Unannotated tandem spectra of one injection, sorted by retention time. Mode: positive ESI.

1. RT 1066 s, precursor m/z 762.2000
masses = [355.070, 357.067, 223.064, 281.051, 356.070, 299.061, 285.010, 225.045, 283.048, 301.058]
heights = [100, 83, 66, 56, 48, 38, 35, 26, 25, 20]

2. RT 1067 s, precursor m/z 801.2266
masses = [783.553, 782.693, 742.796, 700.636, 741.529, 743.470, 740.445, 757.409, 571.230, 713.544]
heights = [100, 98, 53, 47, 38, 31, 30, 30, 30, 28]

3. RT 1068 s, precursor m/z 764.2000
masses = [357.067, 223.064, 356.070, 355.070, 283.049, 301.059, 225.059, 359.065, 358.068, 281.052]
heights = [100, 46, 45, 39, 37, 34, 34, 34, 33, 29]

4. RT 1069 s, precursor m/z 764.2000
masses = [373.084, 357.052, 374.099, 375.104, 358.062, 372.102, 355.056, 356.064, 371.083, 359.082]
heights = [100, 94, 37, 36, 36, 36, 34, 33, 33, 29]

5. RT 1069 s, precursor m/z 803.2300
masses = [785.695, 413.359, 742.680, 784.609, 404.685, 715.717, 745.111, 671.289, 457.098, 724.612]
heights = [100, 89, 60, 48, 35, 33, 33, 32, 28, 28]

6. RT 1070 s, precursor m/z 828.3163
masses = [429.054, 667.163, 809.640, 743.175, 810.521, 792.259, 765.499, 811.445, 770.124, 348.107]
heights = [100, 59, 49, 37, 34, 24, 19, 18, 14, 14]

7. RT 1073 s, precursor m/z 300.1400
masses = [283.166, 282.249, 158.918, 202.034, 167.964, 268.317, 115.043, 267.008, 114.080, 264.170]
heights = [100, 50, 10, 10, 9, 8, 8, 8, 7, 7]

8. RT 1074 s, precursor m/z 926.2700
masses = [891.208, 355.069, 431.179, 429.099, 890.375, 357.108, 430.135, 356.132, 340.990, 445.117]
heights = [100, 57, 56, 53, 37, 37, 32, 26, 20, 18]

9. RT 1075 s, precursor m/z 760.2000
masses = [355.070, 223.064, 281.051, 299.062, 285.010, 225.043, 341.018, 266.999, 359.028, 429.088]
heights = [100, 43, 43, 33, 24, 17, 13, 11, 11, 10]

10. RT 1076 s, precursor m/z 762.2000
masses = [355.070, 357.067, 223.064, 281.051, 356.070, 299.061, 285.010, 225.046, 283.048, 301.059]
heights = [100, 95, 67, 59, 55, 40, 29, 29, 26, 23]

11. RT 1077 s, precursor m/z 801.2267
masses = [783.837, 782.850, 765.573, 671.463, 741.711, 727.641, 743.456, 716.129, 740.709, 685.735]
heights = [100, 100, 41, 39, 38, 31, 24, 20, 18, 17]

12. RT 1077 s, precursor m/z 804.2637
masses = [355.070, 341.017, 281.051, 359.028, 285.009, 299.061, 149.045, 223.064, 266.999, 429.088]
heights = [100, 46, 40, 37, 31, 28, 20, 15, 13, 12]

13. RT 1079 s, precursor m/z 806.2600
masses = [355.069, 357.067, 281.051, 356.070, 359.027, 341.017, 285.009, 299.061, 361.027, 149.045]
heights = [100, 80, 55, 45, 45, 40, 39, 33, 31, 31]

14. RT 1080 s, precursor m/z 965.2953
masses = [947.719, 948.607, 485.030, 930.489, 708.172, 946.754, 634.266, 929.544, 485.977, 560.263]
heights = [100, 37, 32, 28, 26, 23, 23, 21, 20, 19]

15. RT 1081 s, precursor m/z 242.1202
masses = [182.137, 224.060, 225.121, 200.064, 206.158, 183.139, 184.067, 196.213, 166.102, 207.087]
heights = [100, 73, 33, 17, 17, 15, 13, 12, 10, 10]

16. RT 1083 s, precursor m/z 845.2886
masses = [826.785, 827.948, 785.569, 784.854, 628.428, 757.696, 760.199, 801.619, 641.390, 724.187]
heights = [100, 87, 80, 67, 50, 46, 43, 41, 40, 31]

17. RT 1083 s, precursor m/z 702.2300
masses = [357.068, 355.070, 356.070, 281.051, 223.064, 285.009, 343.016, 299.060, 283.049, 287.007]
heights = [100, 89, 48, 41, 36, 34, 28, 26, 23, 23]

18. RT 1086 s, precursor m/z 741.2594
masses = [723.600, 724.510, 683.331, 722.606, 706.846, 605.133, 634.273, 681.051, 655.959, 606.119]
heights = [100, 67, 59, 44, 43, 40, 34, 32, 30, 24]

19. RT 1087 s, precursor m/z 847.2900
masses = [829.463, 787.676, 729.475, 743.597, 815.629, 786.609, 685.424, 500.337, 533.154, 830.655]
heights = [100, 92, 51, 46, 40, 38, 34, 34, 34, 30]

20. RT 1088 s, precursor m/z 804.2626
masses = [355.070, 341.017, 281.051, 359.029, 299.062, 285.009, 149.045, 223.063, 429.088, 266.999]
heights = [100, 38, 38, 30, 28, 22, 16, 15, 13, 12]

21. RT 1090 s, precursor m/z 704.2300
masses = [447.103, 373.095, 375.117, 374.081, 448.075, 449.052, 357.121, 685.701, 371.282, 358.105]
heights = [100, 91, 59, 56, 55, 55, 49, 42, 34, 32]

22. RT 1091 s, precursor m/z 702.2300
masses = [357.067, 355.070, 356.070, 223.064, 343.016, 281.051, 299.061, 285.010, 283.047, 361.025]
heights = [100, 88, 56, 35, 32, 28, 24, 24, 23, 20]

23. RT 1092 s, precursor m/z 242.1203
masses = [182.037, 224.137, 225.122, 223.257, 183.147, 213.132, 214.093, 205.864, 142.147, 199.141]
heights = [100, 79, 39, 26, 17, 13, 12, 10, 9, 8]

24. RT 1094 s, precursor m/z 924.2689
masses = [428.989, 889.093, 355.005, 888.396, 370.947, 340.923, 906.587, 445.051, 281.012, 503.004]
heights = [100, 71, 55, 27, 25, 25, 19, 18, 14, 11]

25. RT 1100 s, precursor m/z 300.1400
masses = [283.134, 282.171, 154.039, 237.104, 221.185, 169.184, 258.942, 272.125, 240.071, 168.137]
heights = [100, 22, 10, 7, 7, 6, 6, 5, 5, 5]

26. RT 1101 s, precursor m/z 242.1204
masses = [182.043, 224.179, 97.070, 181.067, 196.234, 199.938, 142.055, 214.255, 183.172, 99.073]
heights = [100, 85, 24, 20, 20, 14, 12, 10, 7, 7]

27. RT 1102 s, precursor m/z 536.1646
masses = [281.051, 299.062, 415.037, 149.045, 344.977, 341.018, 221.084, 147.066, 359.029, 326.966]
heights = [100, 73, 60, 51, 18, 17, 14, 13, 12, 12]

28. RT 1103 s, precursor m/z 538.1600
masses = [417.035, 283.048, 281.051, 149.045, 301.059, 299.061, 282.052, 300.062, 346.974, 151.042]
heights = [100, 96, 88, 86, 74, 65, 39, 29, 24, 22]

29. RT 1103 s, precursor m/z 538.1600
masses = [521.040, 505.063, 282.994, 281.001, 520.160, 504.342, 282.000, 298.863, 300.958]
heights = [100, 48, 15, 11, 9, 6, 6, 4, 4]

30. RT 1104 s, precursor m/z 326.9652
masses = [251.039, 309.260, 308.249, 267.089, 265.231, 197.115, 133.089, 253.101, 136.930, 266.311]
heights = [100, 66, 60, 58, 45, 28, 27, 26, 26, 24]

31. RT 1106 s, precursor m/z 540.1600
masses = [283.048, 419.032, 301.059, 149.045, 151.041, 285.045, 284.048, 303.056, 417.034, 281.051]
heights = [100, 85, 81, 66, 48, 44, 37, 34, 31, 30]

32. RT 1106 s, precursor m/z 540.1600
masses = [523.037, 507.052, 283.030, 285.008, 506.171, 284.037, 301.007, 282.025, 281.033, 521.737]
heights = [100, 48, 12, 6, 5, 4, 3, 3, 3, 3]

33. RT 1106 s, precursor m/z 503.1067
masses = [149.045, 281.051, 299.062, 415.037, 344.976, 326.966, 221.084, 147.066, 341.018, 359.028]
heights = [100, 85, 64, 58, 39, 28, 26, 26, 22, 18]

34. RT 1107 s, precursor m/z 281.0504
masses = [263.297, 267.186, 204.943, 207.128, 245.213, 105.022, 265.061, 169.119, 196.136, 235.283]
heights = [100, 78, 41, 38, 38, 22, 22, 22, 22, 19]

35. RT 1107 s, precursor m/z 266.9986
masses = [227.925, 237.921, 224.979, 248.980, 211.821, 166.900, 265.207]
heights = [100, 43, 22, 19, 9, 8, 8]

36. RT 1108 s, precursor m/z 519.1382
masses = [281.051, 299.061, 149.045, 415.037, 344.976, 326.965, 147.066, 341.017, 221.084, 359.028]
heights = [100, 74, 73, 30, 29, 21, 18, 15, 14, 12]

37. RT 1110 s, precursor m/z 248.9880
masses = [239.137, 231.157, 203.176, 189.172, 125.154, 207.157, 136.926, 205.186, 121.088, 185.175]
heights = [100, 99, 38, 29, 28, 27, 25, 17, 16, 13]

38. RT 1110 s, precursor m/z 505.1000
masses = [149.045, 417.034, 283.048, 301.059, 281.051, 346.974, 299.061, 151.041, 147.065, 328.963]
heights = [100, 56, 52, 38, 37, 33, 31, 27, 24, 19]

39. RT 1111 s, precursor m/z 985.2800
masses = [950.130, 428.991, 430.124, 503.136, 504.078, 355.063, 370.942, 281.088, 712.057, 727.097]
heights = [100, 98, 77, 56, 55, 44, 39, 38, 36, 34]

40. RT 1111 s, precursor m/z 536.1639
masses = [281.051, 299.062, 415.037, 149.045, 344.976, 341.018, 147.066, 221.084, 326.966, 223.064]
heights = [100, 74, 57, 52, 17, 16, 14, 14, 12, 12]

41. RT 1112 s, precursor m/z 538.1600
masses = [417.034, 283.048, 281.051, 149.045, 301.059, 299.061, 282.051, 300.062, 346.973, 151.041]
heights = [100, 99, 81, 79, 75, 63, 38, 30, 24, 24]

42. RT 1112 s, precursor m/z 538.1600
masses = [521.006, 505.017, 282.977, 281.052, 301.026, 281.978, 298.922, 503.900]
heights = [100, 51, 15, 10, 5, 5, 3, 2]

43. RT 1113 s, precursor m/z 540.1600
masses = [283.048, 419.033, 301.059, 149.045, 151.042, 285.046, 284.049, 303.056, 281.051, 302.059]
heights = [100, 79, 76, 56, 43, 42, 33, 30, 28, 26]

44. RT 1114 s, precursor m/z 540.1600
masses = [523.017, 507.069, 283.004, 285.020, 506.098, 284.039, 282.054, 281.063, 301.081]
heights = [100, 48, 15, 6, 4, 4, 3, 3, 3]

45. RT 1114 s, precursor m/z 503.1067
masses = [149.045, 281.051, 299.062, 415.037, 344.976, 147.066, 326.966, 221.084, 341.018, 359.029]
heights = [100, 85, 60, 52, 39, 26, 25, 23, 21, 16]

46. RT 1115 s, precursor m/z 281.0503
masses = [263.127, 207.028, 151.077, 204.957, 193.223, 245.160, 149.977, 123.140, 153.066, 269.011]
heights = [100, 43, 33, 28, 23, 22, 19, 13, 13, 12]

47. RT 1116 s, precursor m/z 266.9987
masses = [227.925, 237.921, 224.979, 145.104, 179.036, 209.914, 122.059, 183.093, 176.111]
heights = [100, 45, 20, 16, 11, 8, 7, 4, 4]

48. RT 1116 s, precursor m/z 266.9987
masses = [249.265, 209.188, 231.259, 81.041, 248.274, 161.145, 176.163, 177.132, 145.122, 250.254]
heights = [100, 60, 48, 47, 41, 32, 28, 25, 22, 21]

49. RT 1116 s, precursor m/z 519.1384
masses = [281.051, 299.061, 149.045, 415.034, 344.976, 326.962, 147.065, 341.018, 221.084, 359.026]
heights = [100, 85, 81, 34, 30, 22, 16, 16, 14, 11]

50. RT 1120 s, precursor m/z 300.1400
masses = [283.144, 168.066, 282.185, 254.219, 240.125, 272.191, 164.851, 215.143, 265.312, 259.089]
heights = [100, 40, 38, 35, 29, 24, 15, 14, 14, 14]

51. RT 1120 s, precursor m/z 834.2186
masses = [355.071, 285.010, 281.051, 341.017, 359.029, 299.062, 225.042, 149.045, 223.063, 266.998]
heights = [100, 41, 36, 36, 35, 30, 21, 19, 19, 18]

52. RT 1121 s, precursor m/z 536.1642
masses = [281.051, 299.062, 415.037, 149.045, 344.976, 341.017, 221.084, 147.066, 326.966, 223.064]
heights = [100, 76, 56, 52, 17, 16, 14, 13, 13, 11]

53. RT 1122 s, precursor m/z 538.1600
masses = [283.048, 417.034, 281.051, 149.045, 301.059, 299.061, 282.051, 300.062, 346.975, 151.041]
heights = [100, 98, 94, 84, 81, 66, 36, 31, 27, 24]

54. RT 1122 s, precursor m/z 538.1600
masses = [520.997, 505.005, 283.008, 281.008, 282.015, 298.918, 301.001, 521.698]
heights = [100, 54, 12, 8, 6, 4, 3, 2]

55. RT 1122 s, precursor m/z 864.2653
masses = [355.070, 237.080, 285.010, 359.028, 341.017, 281.051, 299.062, 149.045, 223.064, 225.041]
heights = [100, 56, 38, 36, 31, 25, 21, 18, 14, 10]

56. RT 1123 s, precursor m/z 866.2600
masses = [817.014, 355.002, 357.010, 356.014, 831.150, 505.050, 431.066, 447.071, 429.027, 445.070]
heights = [100, 93, 65, 48, 33, 24, 23, 22, 20, 16]

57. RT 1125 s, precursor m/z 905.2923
masses = [887.745, 820.231, 888.673, 886.728, 539.477, 843.587, 847.425, 503.330, 857.610, 787.799]
heights = [100, 27, 27, 20, 11, 10, 9, 8, 7, 7]

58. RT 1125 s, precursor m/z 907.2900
masses = [888.896, 355.190, 889.851, 657.745, 431.270, 822.869, 763.717, 396.431, 771.272, 463.043]
heights = [100, 52, 41, 33, 30, 26, 26, 25, 24, 24]

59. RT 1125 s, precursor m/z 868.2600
masses = [357.026, 819.245, 818.628, 354.995, 833.293, 356.025, 358.046, 359.047, 507.140, 851.540]
heights = [100, 54, 52, 49, 44, 40, 38, 21, 19, 18]

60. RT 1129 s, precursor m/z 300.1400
masses = [283.250, 240.063, 203.229, 285.845, 254.289, 127.101, 223.077, 280.939, 98.072, 93.100]
heights = [100, 48, 26, 23, 22, 19, 18, 15, 14, 14]

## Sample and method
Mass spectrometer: LTQ Velos ETD
Run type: blank
Method: LC-MS/MS lipidomics, positive mode
Data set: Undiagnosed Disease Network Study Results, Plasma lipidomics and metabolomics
